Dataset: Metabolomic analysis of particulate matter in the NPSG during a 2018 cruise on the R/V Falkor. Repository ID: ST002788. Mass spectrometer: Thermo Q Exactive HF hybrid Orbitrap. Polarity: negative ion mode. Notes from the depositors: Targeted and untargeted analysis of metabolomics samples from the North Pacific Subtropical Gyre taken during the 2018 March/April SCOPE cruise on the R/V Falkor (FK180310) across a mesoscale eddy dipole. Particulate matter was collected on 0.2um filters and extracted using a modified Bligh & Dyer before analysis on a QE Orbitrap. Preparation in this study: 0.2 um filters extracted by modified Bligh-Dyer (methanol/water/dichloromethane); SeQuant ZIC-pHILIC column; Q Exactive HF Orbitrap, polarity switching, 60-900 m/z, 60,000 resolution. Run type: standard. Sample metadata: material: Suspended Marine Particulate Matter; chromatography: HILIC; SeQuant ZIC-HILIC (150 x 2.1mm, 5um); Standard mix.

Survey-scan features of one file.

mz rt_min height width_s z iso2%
76.969 6.26 4.5e5 98 - -
241.108 6.26 1.6e5 34 - -
161.081 6.27 4.6e5 97 - -
101.023 6.27 1.6e5 111 - -
146.024 6.27 1.5e5 52 - -
261.135 6.27 1.1e5 26 - -
261.099 6.27 1.0e5 6 - -
186.078 6.29 3.1e5 7 - -
92.024 6.30 5.3e5 4 - -
157.051 6.30 5.0e5 5 - -
118.040 6.30 5.0e5 4 - -
82.040 6.30 4.8e5 14 - -
147.067 6.30 4.3e5 4 - -
148.051 6.30 4.2e5 12 - -
81.045 6.30 4.2e5 11 - -
163.062 6.30 4.2e5 5 - -
133.051 6.30 4.0e5 4 - -
136.051 6.30 3.9e5 4 - -
150.066 6.30 3.6e5 6 - -
125.035 6.30 3.1e5 5 - -
98.024 6.30 1.7e5 11 - -
172.062 6.30 1.3e5 6 - -
133.040 6.30 1.3e5 12 - -
135.067 6.30 1.1e5 14 - -
61.017 6.33 4.9e5 7 - -
219.124 6.33 1.7e5 122 - -
134.960 6.33 1.2e5 80 - -
301.129 6.33 9.9e4 4 - -
60.967 6.35 5.0e5 7 - -
200.173 6.35 1.4e5 5 - -
169.086 6.36 1.2e5 4 - -
287.114 6.38 1.4e5 17 - -
71.013 6.38 1.1e5 7 - -
61.027 6.39 3.0e5 34 - -
201.113 6.39 1.7e5 59 - -
311.169 6.39 1.2e5 27 - -
192.972 6.41 1.0e5 7 - -
178.072 6.42 3.6e5 13 - -
235.119 6.42 2.4e5 52 - -
301.166 6.42 1.1e5 8 - -
180.958 6.42 1.1e5 7 - -
243.087 6.42 1.0e5 4 - -
116.071 6.44 3.3e5 17 - -
61.003 6.45 2.4e5 20 - -
245.139 6.47 1.4e5 11 - -
239.106 6.47 1.1e5 10 - -
225.089 6.47 9.8e4 9 - -
60.869 6.50 5.6e5 7 - -
60.967 6.50 3.2e5 5 - -
266.090 6.50 2.4e5 19 - -
165.019 6.50 2.0e5 44 - -
199.097 6.50 1.4e5 51 - -
135.055 6.50 1.2e5 8 - -
191.093 6.51 1.2e5 19 - -
241.108 6.51 1.2e5 9 - -
146.071 6.53 2.0e5 15 - -
108.056 6.53 1.5e5 8 - -
217.072 6.53 1.1e5 16 - -
92.049 6.53 9.8e4 34 - -
131.083 6.54 1.3e5 11 - -
170.996 6.54 1.2e5 17 - -
82.040 6.56 7.2e5 4 - -
65.013 6.56 6.5e5 6 - -
92.024 6.56 6.4e5 4 - -
134.035 6.56 5.9e5 9 - -
148.051 6.56 5.8e5 12 - -
120.056 6.56 5.8e5 11 - -
68.013 6.56 5.6e5 4 - -
121.051 6.56 5.5e5 9 - -
60.869 6.56 5.2e5 6 - -
123.055 6.56 5.2e5 11 - -
82.029 6.56 5.1e5 16 - -
130.040 6.56 5.1e5 11 - -
136.051 6.56 4.8e5 11 - -
122.035 6.56 4.3e5 7 - -
131.035 6.56 4.3e5 10 - -
66.009 6.56 4.2e5 8 - -
124.051 6.56 4.1e5 6 - -
81.045 6.56 4.1e5 15 - -
133.051 6.56 4.1e5 11 - -
86.024 6.56 4.0e5 12 - -
65.997 6.56 3.9e5 14 - -
107.024 6.56 3.8e5 11 - -
150.066 6.56 3.7e5 13 - -
157.051 6.56 3.5e5 16 - -
111.055 6.56 3.1e5 8 - -
147.067 6.56 3.1e5 15 - -
110.035 6.56 3.0e5 7 - -
175.062 6.56 2.8e5 13 - -
189.077 6.56 2.7e5 16 - -
95.024 6.56 2.7e5 20 - -
162.067 6.56 2.7e5 14 - -
149.046 6.56 2.5e5 6 - -
144.056 6.56 2.3e5 17 - -
108.019 6.56 2.2e5 12 - -
114.019 6.56 2.2e5 8 - -
97.040 6.56 2.1e5 7 - -
187.061 6.56 2.0e5 12 - -
96.056 6.56 1.9e5 10 - -
99.019 6.56 1.9e5 8 - -
133.040 6.56 1.6e5 17 - -
116.024 6.56 1.6e5 8 - -
134.071 6.56 1.6e5 12 - -
96.008 6.56 1.5e5 29 - -
161.046 6.56 1.5e5 9 - -
172.062 6.56 1.5e5 14 - -
137.035 6.56 1.4e5 8 - -
164.046 6.56 1.4e5 7 - -
160.051 6.56 1.3e5 6 - -
228.089 6.56 1.3e5 8 - -
216.089 6.56 1.2e5 6 - -
183.067 6.56 1.2e5 6 - -
194.905 6.56 1.1e5 17 - -
174.078 6.56 1.0e5 6 - -
105.045 6.57 5.9e5 16 - -
173.045 6.57 2.7e5 46 - -
93.008 6.57 2.0e5 15 - -
72.992 6.57 1.3e5 10 - -
190.073 6.57 1.0e5 12 - -
117.055 6.59 1.3e5 26 - -
60.947 6.62 2.1e5 18 - -
136.076 6.62 1.2e5 38 - -
135.030 6.64 1.6e5 20 - -
267.074 6.67 6.1e5 17 - -
60.870 6.67 5.7e5 13 - -
162.041 6.67 2.6e5 14 - -
247.119 6.67 1.4e5 62 - -
61.004 6.68 2.0e5 14 - -
171.067 6.73 4.6e5 6 - -
118.040 6.73 4.4e5 4 - -
157.051 6.73 4.2e5 6 - -
186.078 6.73 2.9e5 6 - -
191.093 6.73 1.5e5 22 - -
165.077 6.73 1.3e5 22 - -
119.024 6.73 1.1e5 8 - -
225.089 6.73 1.1e5 6 - -
61.017 6.74 7.0e5 8 - -
60.967 6.76 6.4e5 8 - -
60.958 6.76 1.5e5 9 - -
61.010 6.77 1.8e5 46 - -
126.997 6.77 1.5e5 8 - -
256.947 6.77 1.3e5 11 - -
185.154 6.77 1.3e5 4 - -
199.097 6.77 1.2e5 15 - -
127.075 6.79 1.3e5 6 - -
64.000 6.79 1.2e5 6 - -
60.967 6.82 7.4e5 9 - -
61.026 6.82 2.6e5 7 - -
217.072 6.82 1.2e5 11 - -
311.169 6.83 9.9e4 7 - -
125.899 6.83 9.8e4 13 - -
93.008 6.85 1.9e5 6 - -
151.062 6.85 1.3e5 13 - -
61.002 6.86 7.2e5 9 - -
60.974 6.86 1.6e5 36 - -
114.019 6.88 1.9e5 13 - -
117.055 6.88 1.1e5 9 - -
126.997 6.89 4.7e5 6 - -
227.129 6.89 1.1e5 9 - -
60.869 6.91 5.5e5 5 - -
284.268 6.92 1.5e5 8 - -
83.049 6.92 1.2e5 17 - -
125.994 6.94 1.8e5 14 - -
187.061 6.94 1.7e5 19 - -
168.015 6.94 1.1e5 15 - -
60.869 6.96 5.9e5 12 - -
79.956 6.96 1.6e5 25 - -
229.108 6.97 1.4e5 22 - -
126.986 6.99 2.3e5 24 - -
145.051 7.02 7.3e5 5 - -
92.024 7.02 5.6e5 4 - -
65.013 7.02 5.3e5 5 - -
82.040 7.02 4.8e5 7 - -
60.967 7.02 4.8e5 10 - -
148.051 7.02 4.6e5 5 - -
82.029 7.02 4.5e5 9 - -
136.051 7.02 4.4e5 8 - -
65.997 7.02 4.1e5 20 - -
99.019 7.02 1.9e5 19 - -
101.023 7.02 1.6e5 62 - -
121.040 7.02 1.4e5 15 - -
72.992 7.02 1.1e5 8 - -
256.947 7.03 1.5e5 54 - -
562.875 7.03 1.4e5 12 - -
136.991 7.03 1.4e5 12 - -
60.979 7.05 1.5e5 4 - -
185.154 7.05 1.3e5 11 - -
136.039 7.05 1.2e5 14 - -
198.956 7.05 1.2e5 5 - -
227.298 7.06 1.9e5 50 - -
130.040 7.09 5.1e5 15 - -
80.964 7.09 4.4e5 25 - -
146.071 7.09 2.3e5 49 - -
160.051 7.09 1.4e5 11 - -
96.976 7.09 1.3e5 34 - -
202.073 7.09 1.3e5 21 - -
227.294 7.11 1.9e5 33 - -
60.967 7.12 5.9e5 4 - -
89.023 7.12 1.2e5 6 - -
61.017 7.14 5.4e5 10 - -
